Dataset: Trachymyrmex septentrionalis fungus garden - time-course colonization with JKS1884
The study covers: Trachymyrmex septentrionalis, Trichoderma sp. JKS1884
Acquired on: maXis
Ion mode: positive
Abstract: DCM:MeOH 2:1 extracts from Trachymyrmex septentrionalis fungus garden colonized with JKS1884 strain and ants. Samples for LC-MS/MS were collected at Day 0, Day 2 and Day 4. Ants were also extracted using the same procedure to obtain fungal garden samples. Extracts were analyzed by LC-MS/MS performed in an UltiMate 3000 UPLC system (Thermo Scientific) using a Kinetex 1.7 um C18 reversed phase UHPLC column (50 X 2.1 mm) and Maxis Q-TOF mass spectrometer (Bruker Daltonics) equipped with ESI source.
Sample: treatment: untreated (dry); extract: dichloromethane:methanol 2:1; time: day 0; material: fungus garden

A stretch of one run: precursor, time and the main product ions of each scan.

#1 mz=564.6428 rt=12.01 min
Large (>40%): 564.6411
Small (<10%): 562.6268 562.5552 562.3972 562.3611 449.2380 312.3141 310.3164 309.3286 300.2920 299.3013 298.3531 282.3227 282.2802

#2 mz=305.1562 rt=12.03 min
Large (>40%): 305.1586
Small (<10%): 303.1329 247.0750 239.1097 219.0968 212.2383 151.0546

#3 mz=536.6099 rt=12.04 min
Large (>40%): 536.6089 300.3269
Medium (10-40%): 284.3308
Small (<10%): 534.5917 381.7928 338.3798 315.0186 305.1490 301.3277 285.3428 282.3269 228.1458 192.1123 109.0696

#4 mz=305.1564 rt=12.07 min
Large (>40%): 305.1546
Small (<10%): 303.1357 262.1078 250.2182 245.1197 234.1767 212.2441 208.1661 153.1180 137.0188 126.0914 103.0075

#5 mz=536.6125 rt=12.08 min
Large (>40%): 536.6147
Medium (10-40%): 300.3252
Small (<10%): 534.6009 415.8043 381.8072 363.7892 354.8122 353.1850 338.3804 336.8036 284.3337 283.2826 282.2760 200.0645

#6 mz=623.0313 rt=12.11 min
Large (>40%): 623.0291 540.0063
Medium (10-40%): 621.4137 558.0135 541.0043 477.9887 475.9904 455.9856 413.9764 393.9709
Small (<10%): 457.9799 415.9687 331.9554 290.9255

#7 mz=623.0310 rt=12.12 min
Large (>40%): 623.0311 540.0053 477.9911
Medium (10-40%): 558.0190 475.9947 457.9832 455.9839 415.9682 413.9767 393.9729 351.9569
Small (<10%): 621.4238 353.9597 289.9440

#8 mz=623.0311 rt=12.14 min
Large (>40%): 623.0328 540.0051 477.9898
Medium (10-40%): 558.0146 541.0101 475.9964 455.9870 415.9754 413.9771 393.9676 331.9538
Small (<10%): 457.9857 351.9579 289.9401

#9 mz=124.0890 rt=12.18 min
Large (>40%): 124.0888
Medium (10-40%): 122.0929 107.0625
Small (<10%): 105.9498

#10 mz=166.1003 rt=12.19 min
Large (>40%): 124.0894
Medium (10-40%): 166.0994 148.0883 125.0920
Small (<10%): 164.1239 147.0941 123.0883 123.0585 122.0781 121.0798 120.9699 107.0675 104.0625

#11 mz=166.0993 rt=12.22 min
Large (>40%): 148.0886 124.0896
Medium (10-40%): 164.1068 125.0696 123.0903 107.0634
Small (<10%): 166.0957 147.0905 125.0870 122.0870 110.0866 109.0784 106.0686

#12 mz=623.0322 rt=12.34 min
Large (>40%): 623.0326 540.0057 477.9895
Medium (10-40%): 558.0159 541.0084 475.9940 455.9878 415.9729 413.9766 393.9706 331.9534
Small (<10%): 457.9851 351.9592 289.9417

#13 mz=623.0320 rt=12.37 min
Large (>40%): 623.0323 540.0063
Medium (10-40%): 558.0167 541.0079 477.9873 475.9921 455.9858 415.9717 413.9756 393.9696 351.9585 331.9533
Small (<10%): 329.9590 289.9420

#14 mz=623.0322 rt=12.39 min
Large (>40%): 623.0309 540.0065
Medium (10-40%): 558.0157 541.0060 477.9889 475.9931 455.9866 415.9724 413.9753 393.9702
Small (<10%): 353.9551 351.9593 331.9536 289.9442

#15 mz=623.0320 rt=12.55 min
Large (>40%): 623.0317 540.0057
Medium (10-40%): 558.0171 541.0089 477.9893 475.9936 455.9870 415.9706 413.9753 393.9703 331.9532
Small (<10%): 457.9828 351.9594 289.9436

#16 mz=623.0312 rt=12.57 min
Large (>40%): 623.0322 540.0056
Medium (10-40%): 558.0164 541.0087 477.9896 475.9939 455.9872 415.9715 413.9761 393.9698 331.9538
Small (<10%): 457.9825 351.9593 289.9444

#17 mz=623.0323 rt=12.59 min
Large (>40%): 623.0317 540.0054 477.9889
Medium (10-40%): 558.0159 541.0073 475.9925 455.9861 415.9717 413.9753 393.9692 331.9538
Small (<10%): 457.9822 351.9591 289.9435

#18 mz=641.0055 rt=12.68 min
Large (>40%): 602.0229
Medium (10-40%): 622.0438 603.0318 562.0252 552.8069 540.0040 529.6356 503.7843 470.7274 461.6960 220.9333
Small (<10%): 556.7275 463.6953 189.0041

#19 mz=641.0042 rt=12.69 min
Large (>40%): 602.0206
Medium (10-40%): 622.0344 621.9800 603.0275 601.9682 601.9286 569.8188 402.3807 274.9743
Small (<10%): 562.0288 538.0171 390.3055 306.9314 250.9440

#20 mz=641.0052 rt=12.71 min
Large (>40%): 602.0237
Medium (10-40%): 641.0042 622.0370 603.0297 518.0054 455.9868
Small (<10%): 616.5854 535.7648 501.0171 480.7510 475.9894 310.1725 287.9246 204.9715

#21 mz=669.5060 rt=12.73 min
Large (>40%): 622.0281
Medium (10-40%): 623.0272 602.0228
Small (<10%): 540.0033

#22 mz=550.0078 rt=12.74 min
Large (>40%): 151.9824 133.9724 115.9612
Medium (10-40%): 508.9940 503.1660 493.9930 452.9767 331.2118 201.9648 175.9990 149.9826 131.9767 113.9700 95.0136

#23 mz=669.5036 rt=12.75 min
Large (>40%): 622.0294
Medium (10-40%): 623.0287 602.0231
Small (<10%): 624.0381 603.0226 540.0079 477.9875

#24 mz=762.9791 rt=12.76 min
Large (>40%): 721.9601 695.9807 677.9706 602.0224
Medium (10-40%): 739.9664 719.9548 696.9755 622.0275 541.0117 540.0010 477.9827
Small (<10%): 740.9680 722.9670 455.9833

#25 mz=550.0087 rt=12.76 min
Large (>40%): 151.9844 133.9708
Medium (10-40%): 526.9934 509.9677 508.9718 461.0891 393.9679 338.9924 290.9254 202.9570 149.9889 135.9703 131.9791 111.9756

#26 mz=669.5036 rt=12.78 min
Large (>40%): 622.0289
Medium (10-40%): 623.0327 602.0283
Small (<10%): 648.9981 624.0352 582.0139 540.0024

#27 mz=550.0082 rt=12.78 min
Large (>40%): 151.9828 133.9713
Medium (10-40%): 548.0538 545.9550 508.9797 480.4721 430.8671 283.1917 232.0265 202.9696 166.9382 131.9722 115.9594 113.9670

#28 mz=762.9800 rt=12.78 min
Large (>40%): 721.9587 695.9773 677.9645 602.0233
Medium (10-40%): 739.9725 722.9526 705.9878 678.9580 675.9634 635.9531 622.0312 540.0005 415.9747
Small (<10%): 477.9897

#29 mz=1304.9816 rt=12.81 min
Large (>40%): 701.9623 622.0255
Medium (10-40%): 1304.9675 703.9570 702.9763 685.9646 683.9522
Small (<10%): 727.5900 713.9712 704.9635 701.8400 656.0740 646.0308 532.0768

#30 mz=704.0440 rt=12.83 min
Large (>40%): 644.0185
Medium (10-40%): 602.0203
Small (<10%): 686.0302 645.0184 643.4507 622.0321 621.9388 603.0269 464.7753 455.9859 408.1785 359.7491 283.0564 250.9560
